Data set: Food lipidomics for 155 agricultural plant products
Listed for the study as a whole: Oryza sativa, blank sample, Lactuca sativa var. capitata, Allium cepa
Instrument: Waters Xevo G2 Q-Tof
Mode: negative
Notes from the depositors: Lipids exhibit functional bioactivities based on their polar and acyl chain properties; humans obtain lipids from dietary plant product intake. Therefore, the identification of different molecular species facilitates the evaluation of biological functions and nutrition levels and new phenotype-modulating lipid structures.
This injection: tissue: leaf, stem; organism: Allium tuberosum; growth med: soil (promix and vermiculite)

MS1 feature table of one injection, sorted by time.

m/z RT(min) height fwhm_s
697.482 7.94 5.7e2 3
174.958 7.94 4.3e2 2
837.743 7.94 3.1e2 3
257.818 7.94 2.8e2 2
939.553 7.94 2.7e2 2
963.761 7.94 5.5e2 5
694.449 7.94 3.8e2 2
320.714 7.94 3.7e2 4
973.798 7.95 5.7e2 5
136.049 7.95 2.0e2 1
988.776 7.96 3.1e2 5
1443.937 7.96 2.3e2 1
961.760 7.97 7.5e2 3
322.710 7.97 2.4e2 3
696.474 7.97 4.1e2 2
187.940 7.97 2.5e2 2
134.035 7.97 4.6e2 1
672.479 7.98 7.4e2 1
127.053 7.98 2.0e2 2
791.424 7.98 2.0e2 2
195.813 7.99 6.6e2 7
1449.964 8.00 6.8e2 2
962.756 8.00 4.3e2 3
951.493 8.00 3.0e2 1
871.626 8.00 3.1e2 2
255.824 8.00 2.7e2 3
136.052 8.01 3.6e2 2
199.808 8.01 4.6e2 5
142.882 8.01 2.9e2 3
102.932 8.01 2.1e2 4
221.844 8.02 5.3e2 2
282.920 8.02 2.2e2 3
961.772 8.02 3.2e2 2
123.058 8.02 2.2e2 3
318.720 8.02 2.1e2 5
802.554 8.03 2.3e2 3
1448.961 8.03 3.2e2 2
101.934 8.04 3.2e2 2
127.048 8.04 2.9e2 2
694.453 8.04 2.7e2 2
696.472 8.04 4.4e2 3
871.638 8.04 3.6e2 2
137.034 8.05 2.8e2 1
691.432 8.05 2.8e2 1
157.930 8.05 2.4e2 2
216.912 8.05 2.0e2 2
144.880 8.06 3.8e2 2
972.792 8.06 2.1e2 2
842.584 8.07 3.9e2 1
671.471 8.08 7.5e2 2
778.735 8.08 3.0e2 3
127.051 8.08 5.7e2 2
219.842 8.08 4.2e2 2
697.474 8.08 3.3e2 3
951.503 8.08 3.0e2 2
748.618 8.08 3.0e2 3
159.979 8.08 2.2e2 3
187.942 8.08 3.0e2 2
324.716 8.08 2.3e2 3
142.883 8.09 3.5e2 4
201.954 8.09 2.8e2 3
162.841 8.09 2.0e2 1
870.627 8.10 3.3e2 3
255.823 8.10 2.6e2 3
148.050 8.10 2.5e2 4
826.564 8.10 5.3e2 1
320.718 8.10 5.0e2 2
106.039 8.10 4.5e2 2
937.529 8.10 3.3e2 5
778.721 8.10 2.2e2 4
692.443 8.10 2.1e2 2
199.804 8.10 4.4e2 6
106.044 8.10 2.5e2 6
101.931 8.11 5.0e2 1
697.484 8.11 4.2e2 3
146.882 8.11 3.9e2 3
673.486 8.11 5.9e2 1
139.006 8.12 6.2e2 2
938.534 8.12 3.2e2 5
445.365 8.12 2.6e2 2
219.843 8.13 3.4e2 2
1448.985 8.13 2.2e2 2
842.596 8.13 3.6e2 3
1039.816 8.13 2.9e2 2
182.838 8.13 2.7e2 2
144.885 8.13 3.8e2 2
255.820 8.13 2.6e2 3
794.624 8.14 3.2e2 3
951.507 8.14 2.7e2 3
937.536 8.14 3.1e2 2
698.489 8.14 3.0e2 2
795.601 8.15 3.6e2 1
123.056 8.15 2.7e2 3
162.842 8.15 2.4e2 3
953.531 8.15 2.2e2 2
1003.847 8.15 4.0e2 2
673.477 8.15 3.6e2 1
1448.957 8.15 3.0e2 1
157.929 8.15 2.8e2 2
134.037 8.15 2.7e2 6
794.606 8.15 2.7e2 2
257.815 8.16 2.0e2 2
142.882 8.16 4.1e2 4
137.007 8.16 2.9e2 2
127.054 8.16 2.2e2 2
159.978 8.16 2.0e2 1
843.583 8.17 2.0e2 2
320.720 8.17 2.8e2 2
130.041 8.18 2.1e2 2
697.478 8.18 3.5e2 5
322.716 8.18 3.2e2 4
124.053 8.18 3.0e2 3
891.740 8.18 2.2e2 2
938.556 8.18 3.2e2 2
937.520 8.19 3.3e2 2
106.044 8.19 2.2e2 3
182.839 8.19 2.2e2 2
791.398 8.20 2.6e2 2
226.900 8.20 6.1e2 2
694.460 8.21 2.2e2 3
157.934 8.22 2.7e2 1
221.846 8.22 2.7e2 2
1447.952 8.22 4.0e2 4
134.039 8.23 3.4e2 2
255.826 8.23 2.1e2 2
672.463 8.24 4.5e2 3
696.465 8.25 4.4e2 3
842.597 8.25 2.0e2 2
197.807 8.25 8.1e2 2
671.472 8.25 6.8e2 3
159.973 8.25 4.0e2 2
221.843 8.25 3.1e2 1
167.878 8.25 2.2e2 2
937.536 8.26 4.8e2 2
870.620 8.26 4.3e2 4
123.055 8.26 2.8e2 3
199.808 8.26 3.8e2 3
148.051 8.27 2.6e2 2
219.846 8.27 6.6e2 2
142.882 8.27 3.2e2 4
856.610 8.27 2.5e2 2
692.440 8.27 2.1e2 4
445.371 8.27 6.2e2 3
696.471 8.27 2.9e2 3
672.473 8.28 6.0e2 3
221.839 8.28 4.5e2 2
263.887 8.28 2.6e2 3
134.036 8.28 2.5e2 2
770.718 8.29 4.9e2 2
691.436 8.29 2.4e2 5
669.454 8.30 6.3e2 3
670.454 8.30 4.8e2 4
106.040 8.30 3.2e2 2
162.840 8.30 2.3e2 1
693.448 8.30 3.8e2 10
144.882 8.31 5.1e2 5
1448.964 8.31 2.3e2 3
870.623 8.31 2.4e2 1
937.546 8.32 3.6e2 1
219.847 8.32 3.4e2 4
195.813 8.33 3.1e2 2
938.524 8.33 3.0e2 4
694.452 8.33 2.3e2 4
187.940 8.33 4.2e2 1
221.846 8.34 4.7e2 2
871.636 8.34 2.7e2 3
199.803 8.35 4.2e2 3
139.005 8.35 2.7e2 1
101.935 8.35 2.5e2 1
938.545 8.35 2.3e2 2
195.810 8.35 8.0e2 8
134.036 8.35 3.0e2 2
697.477 8.36 5.7e2 1
221.839 8.36 3.6e2 4
146.877 8.36 3.0e2 1
672.462 8.37 4.1e2 4
261.894 8.37 2.9e2 2
445.378 8.37 2.5e2 2
137.037 8.37 2.4e2 1
124.051 8.37 2.4e2 2
756.460 8.37 2.6e2 1
137.008 8.37 2.6e2 1
257.819 8.37 2.3e2 2
937.542 8.38 3.1e2 2
182.840 8.38 2.4e2 3
125.036 8.38 4.2e2 2
187.940 8.38 4.1e2 2
693.450 8.39 5.8e2 2
952.522 8.39 2.8e2 1
219.843 8.39 5.8e2 4
142.880 8.39 5.3e2 3
692.439 8.39 2.6e2 3
127.049 8.39 2.4e2 3
672.473 8.40 6.0e2 7
106.041 8.40 3.7e2 1
124.050 8.40 3.2e2 1
324.712 8.40 2.7e2 6
201.951 8.40 2.2e2 2
1022.835 8.41 2.6e2 3
842.592 8.41 8.1e2 2
